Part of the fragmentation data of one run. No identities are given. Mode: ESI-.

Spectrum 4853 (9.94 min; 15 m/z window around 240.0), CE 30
89.0 9
103.0 22
117.0 17
131.0 22
133.0 45
134.0 8
135.0 7
147.0 31
151.0 62
152.0 12
153.0 10
163.0 16
175.0 17
175.0 9
181.0 62
182.0 13
183.0 12
189.0 10
189.0 6
196.9 11
203.0 13
209.0 100
210.0 19
211.0 6
211.0 16
217.0 9
217.0 6
237.0 12

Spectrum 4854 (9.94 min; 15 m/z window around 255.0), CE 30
75.0 6
89.0 12
103.0 65
104.0 8
105.0 9
115.0 6
117.0 56
118.0 7
119.0 7
121.0 12
123.0 6
131.0 100
132.0 13
133.0 18
145.0 14
148.9 6
159.0 23
161.0 10
175.0 11
189.0 19
191.0 6
203.0 17
205.0 6
215.0 20
217.0 8
231.0 19
233.0 8
255.2 20

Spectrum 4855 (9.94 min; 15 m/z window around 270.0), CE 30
62.0 12
87.0 4
89.0 4
97.0 6
103.0 36
104.0 3
105.0 7
115.0 10
117.0 18
119.0 10
119.0 4
120.0 3
121.0 3
131.0 100
132.0 13
133.0 29
147.0 36
148.0 6
159.0 50
160.0 8
161.0 18
175.0 20
219.0 4
220.9 6
231.0 6
247.0 5
248.9 4
265.1 3

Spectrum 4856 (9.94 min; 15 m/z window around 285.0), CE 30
62.0 4
69.0 6
81.0 8
103.0 10
105.0 6
107.0 2
115.0 5
119.0 17
131.0 40
132.0 5
133.0 26
147.0 100
147.0 3
159.0 20
160.0 3
161.0 15
167.0 7
175.0 71
220.9 4
225.0 9
226.0 3
248.9 7
253.0 19
254.0 2
255.0 3
276.9 8
281.0 7
283.3 11

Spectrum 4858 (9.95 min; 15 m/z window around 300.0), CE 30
119.0 13
147.0 100
148.0 2
175.0 73
176.0 2

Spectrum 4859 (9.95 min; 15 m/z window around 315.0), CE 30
57.0 5
62.0 11
87.0 4
97.0 6
99.0 5
119.0 14
123.0 7
133.0 8
147.0 62
151.0 29
151.0 9
161.0 9
175.0 37
178.9 15
181.0 7
183.0 58
184.0 7
189.0 9
191.9 8
206.9 5
209.0 5
222.9 5
234.9 13
253.0 6
280.9 4
311.0 5
311.2 100
312.2 21

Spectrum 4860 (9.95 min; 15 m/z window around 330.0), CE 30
57.0 5
69.0 68
87.0 5
89.0 3
97.0 3
103.0 7
117.0 6
131.0 7
133.0 4
147.0 5
161.0 3
167.0 38
175.0 4
183.0 66
184.0 9
189.0 3
197.0 5
220.9 4
224.9 3
236.9 3
238.9 3
250.9 4
278.9 3
309.0 3
325.2 100
326.2 22
327.2 4
327.3 9

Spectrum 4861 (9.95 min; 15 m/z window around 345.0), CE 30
57.0 8
87.0 14
103.0 33
117.0 22
119.0 11
131.0 35
133.0 23
147.0 42
161.0 18
175.0 20
175.0 12
181.0 9
183.0 78
189.0 16
195.0 8
203.0 9
217.0 9
220.9 16
238.9 8
248.9 10
266.9 14
296.9 8
310.9 13
324.9 10
339.2 100
339.3 6
340.2 28
343.3 25

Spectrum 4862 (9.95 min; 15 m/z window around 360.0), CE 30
87.0 15
103.0 17
119.0 18
131.0 34
133.0 40
147.0 100
151.0 20
159.0 17
161.0 15
163.0 15
175.0 75
181.0 42
204.9 12
209.0 53
220.9 25
222.9 12
234.9 50
237.0 16
248.9 14
253.0 24
266.9 15
276.9 16
280.9 23
296.9 15
311.0 34
320.9 15
339.0 61
352.9 14

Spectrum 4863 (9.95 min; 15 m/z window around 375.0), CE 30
87.0 5
103.0 16
117.0 8
119.0 13
131.0 22
133.0 8
147.0 100
159.0 5
161.0 6
175.0 79
191.0 5
217.0 7
219.0 6
220.9 6
231.0 5
232.9 6
233.0 9
236.9 6
250.9 5
255.2 7
264.9 8
278.9 7
304.9 18
306.9 4
313.2 9
334.9 8
341.2 12
369.2 8

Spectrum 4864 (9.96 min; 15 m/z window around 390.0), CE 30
75.0 10
87.0 10
89.0 11
103.0 53
105.0 9
117.0 25
119.0 17
131.0 67
133.0 38
147.0 100
159.0 21
161.0 34
175.0 50
191.0 10
205.0 11
219.0 13
220.9 14
232.9 25
233.0 20
234.9 14
247.0 16
248.9 17
260.9 13
264.9 13
275.0 12
341.3 16
350.9 9
369.2 15

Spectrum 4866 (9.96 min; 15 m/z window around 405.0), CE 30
91.8 4
103.0 18
117.0 13
119.0 16
131.0 51
132.0 7
133.0 27
145.0 6
147.0 96
159.0 22
160.0 5
161.0 24
164.9 6
175.0 100
206.9 4
220.9 10
231.0 7
232.9 5
234.9 7
247.0 8
248.9 22
275.0 20
276.0 4
276.9 15
278.9 6
288.9 10
289.9 4
378.9 4

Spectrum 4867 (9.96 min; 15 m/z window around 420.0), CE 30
91.8 2
103.0 3
119.0 9
131.0 15
133.0 14
147.0 100
159.0 10
161.0 13
175.0 96
220.9 4
248.9 7
276.9 18
288.9 5
304.9 13
387.3 3
406.9 3
418.9 3
419.3 4

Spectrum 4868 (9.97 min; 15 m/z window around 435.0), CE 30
119.0 8
147.0 98
148.0 3
151.0 3
175.0 100
176.0 5
178.9 2
304.9 18
350.9 2
434.9 5

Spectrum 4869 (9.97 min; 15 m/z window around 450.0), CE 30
57.0 22
87.0 21
119.0 21
131.0 38
133.0 20
147.0 100
151.0 18
175.0 80
181.0 18
234.9 52
236.9 31
238.9 20
250.9 18
253.0 26
264.9 43
275.0 18
278.9 36
308.9 18
310.9 23
311.0 26
322.9 18
338.9 21
339.0 42
354.9 20
366.9 20
380.9 20
382.9 28
424.9 18

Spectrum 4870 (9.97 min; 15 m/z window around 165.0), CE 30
69.0 75
71.0 2
87.0 11
88.0 2
103.0 81
104.0 11
105.0 19
115.0 4
119.0 10
131.0 100
132.0 15
133.0 30
147.0 4
159.0 3

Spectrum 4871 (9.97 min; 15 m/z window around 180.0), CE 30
119.0 57
147.0 100
148.0 2
151.0 3
175.0 6

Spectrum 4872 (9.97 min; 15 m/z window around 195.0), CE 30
57.0 13
59.0 8
62.0 45
85.0 8
103.0 9
105.0 8
109.0 17
119.0 12
123.0 10
133.0 49
134.0 10
135.0 8
151.0 65
152.0 12
153.0 31
153.0 9
154.9 23
155.1 8
161.0 45
163.0 14
163.0 17
167.0 27
169.0 100
169.0 8
171.0 8
181.0 32
183.0 27
187.0 9

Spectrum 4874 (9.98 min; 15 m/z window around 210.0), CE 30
57.0 4
103.0 8
117.0 4
119.0 3
131.0 9
133.0 5
144.0 28
159.1 3
161.0 6
169.0 71
170.0 7
171.0 6
171.0 4
172.0 3
175.0 8
181.0 8
183.0 100
184.0 14
185.0 7
187.0 4
189.0 9
197.0 9
198.0 28
201.0 6
203.0 4
204.0 31
207.0 11
207.1 5

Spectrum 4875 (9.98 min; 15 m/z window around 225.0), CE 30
69.0 13
103.0 5
105.0 8
113.0 18
119.0 3
131.0 11
133.0 11
147.0 6
149.0 4
153.0 24
159.0 5
161.0 3
165.0 4
167.0 27
168.0 3
181.0 15
182.0 3
189.0 4
195.0 21
196.0 4
196.9 2
197.0 100
198.0 13
199.0 8
223.0 2

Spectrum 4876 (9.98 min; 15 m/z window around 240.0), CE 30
89.0 13
103.0 26
117.0 18
119.0 8
131.0 21
133.0 42
134.0 8
135.0 7
147.0 29
151.0 61
152.0 12
153.0 12
163.0 16
175.0 22
175.0 8
181.0 63
182.0 13
183.0 12
189.0 12
189.0 7
196.9 9
203.0 11
209.0 100
210.0 23
211.0 18
217.0 10
217.0 7
237.0 9

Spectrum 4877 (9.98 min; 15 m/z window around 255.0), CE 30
75.0 6
89.0 10
93.0 6
103.0 56
104.0 7
105.0 10
117.0 53
118.0 6
119.0 7
121.0 11
131.0 100
132.0 13
133.0 13
145.0 12
147.0 4
148.9 6
159.0 24
161.0 7
175.0 11
189.0 20
190.0 5
191.0 6
203.0 15
215.0 17
231.0 17
232.0 6
233.0 7
255.2 21

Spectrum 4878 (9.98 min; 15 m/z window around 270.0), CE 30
62.0 14
87.0 4
89.0 4
97.0 6
103.0 33
105.0 6
115.0 8
117.0 19
119.0 12
120.0 4
121.0 4
123.0 4
131.0 100
132.0 11
133.0 34
147.0 43
148.0 7
159.0 56
160.0 9
161.0 18
175.0 23
205.0 4
220.9 6
231.0 5
232.9 4
247.0 6
248.9 7
265.1 3

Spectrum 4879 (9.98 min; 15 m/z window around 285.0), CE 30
62.0 6
69.0 9
81.0 8
103.0 8
105.0 6
107.0 3
115.0 4
119.0 18
131.0 37
132.0 5
133.0 23
147.0 100
148.0 3
159.0 20
160.0 3
161.0 12
167.0 7
175.0 77
220.9 4
225.0 10
227.0 2
248.9 5
253.0 20
254.0 4
255.0 3
276.9 7
281.0 5
283.3 7

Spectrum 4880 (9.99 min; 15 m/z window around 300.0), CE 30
119.0 15
147.0 100
148.0 2
175.0 69

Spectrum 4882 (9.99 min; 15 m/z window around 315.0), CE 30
57.0 6
62.0 11
87.0 5
97.0 5
119.0 10
123.0 6
133.0 8
147.0 48
151.0 20
151.0 7
154.9 4
161.0 7
175.0 31
178.9 13
183.0 54
184.0 8
189.0 6
191.9 7
199.2 5
204.9 4
222.9 5
234.9 10
253.0 6
280.9 5
311.0 6
311.2 100
312.2 20
313.2 6

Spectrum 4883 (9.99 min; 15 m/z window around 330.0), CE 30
57.0 6
69.0 52
87.0 5
103.0 5
117.0 7
119.0 2
131.0 4
133.0 4
147.0 4
147.0 2
161.0 2
167.0 33
183.0 61
184.0 8
189.0 5
195.0 3
216.0 2
220.9 4
223.0 3
236.9 5
238.9 3
247.0 2
278.9 3
311.3 2
325.2 100
326.2 23
327.2 6
327.3 8

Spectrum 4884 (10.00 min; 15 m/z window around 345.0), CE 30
62.0 7
87.0 11
89.0 6
97.0 8
103.0 26
117.0 18
131.0 28
133.0 23
147.0 37
161.0 10
175.0 15
175.0 9
183.0 82
184.0 8
189.0 9
203.0 8
220.9 12
238.9 6
248.9 11
266.9 11
296.9 7
310.9 11
324.9 9
339.2 100
339.3 7
340.2 17
341.2 8
343.3 17

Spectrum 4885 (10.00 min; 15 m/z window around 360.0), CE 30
62.0 11
87.0 12
119.0 20
131.0 31
133.0 38
147.0 100
151.0 21
159.0 15
161.0 15
175.0 62
181.0 34
204.9 13
209.0 54
220.9 24
222.9 16
234.9 43
237.0 12
248.9 11
253.0 22
266.9 13
276.9 13
280.9 16
296.9 11
310.9 11
311.0 26
320.9 12
339.0 49
352.9 14

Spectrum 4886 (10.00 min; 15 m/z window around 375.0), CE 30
57.0 7
103.0 17
117.0 10
119.0 12
131.0 22
133.0 12
147.0 100
159.0 5
161.0 8
175.0 77
191.0 6
203.0 6
205.0 5
217.0 7
219.0 8
220.9 6
232.9 5
233.0 5
236.9 6
245.0 6
255.2 9
264.9 9
278.9 8
304.9 13
313.2 11
334.9 7
341.2 10
369.2 8

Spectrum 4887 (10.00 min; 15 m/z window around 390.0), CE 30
87.0 9
103.0 50
117.0 27
119.0 21
131.0 80
132.0 11
133.0 37
147.0 100
159.0 25
161.0 34
164.9 14
175.0 63
205.0 11
206.9 10
219.0 14
220.9 19
232.9 31
233.0 23
234.9 20
247.0 16
248.9 14
259.0 12
260.9 12
264.9 13
275.0 11
283.3 12
341.3 16
369.2 17

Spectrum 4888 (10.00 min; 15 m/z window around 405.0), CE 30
57.0 5
103.0 17
117.0 17
119.0 13
131.0 45
132.0 7
133.0 27
136.9 5
145.0 4
147.0 100
148.0 4
159.0 25
161.0 27
164.9 7
175.0 93
192.9 4
205.0 5
219.0 5
220.9 9
231.0 6
234.9 6
247.0 7
248.9 19
275.0 21
276.9 16
278.9 5
288.9 14
404.9 5

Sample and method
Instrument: Thermo Q Exactive Orbitrap
This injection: method: negative ion mode, C18 reversed phase; run type: standard; material: small molecule standard mixes; pulldowngroup: standards; chromatography: Reversed phase; Thermo Hypersil GOLD aQ C18 (100 x 2.1mm,1.9um); sample source: standards (STD)
Dataset: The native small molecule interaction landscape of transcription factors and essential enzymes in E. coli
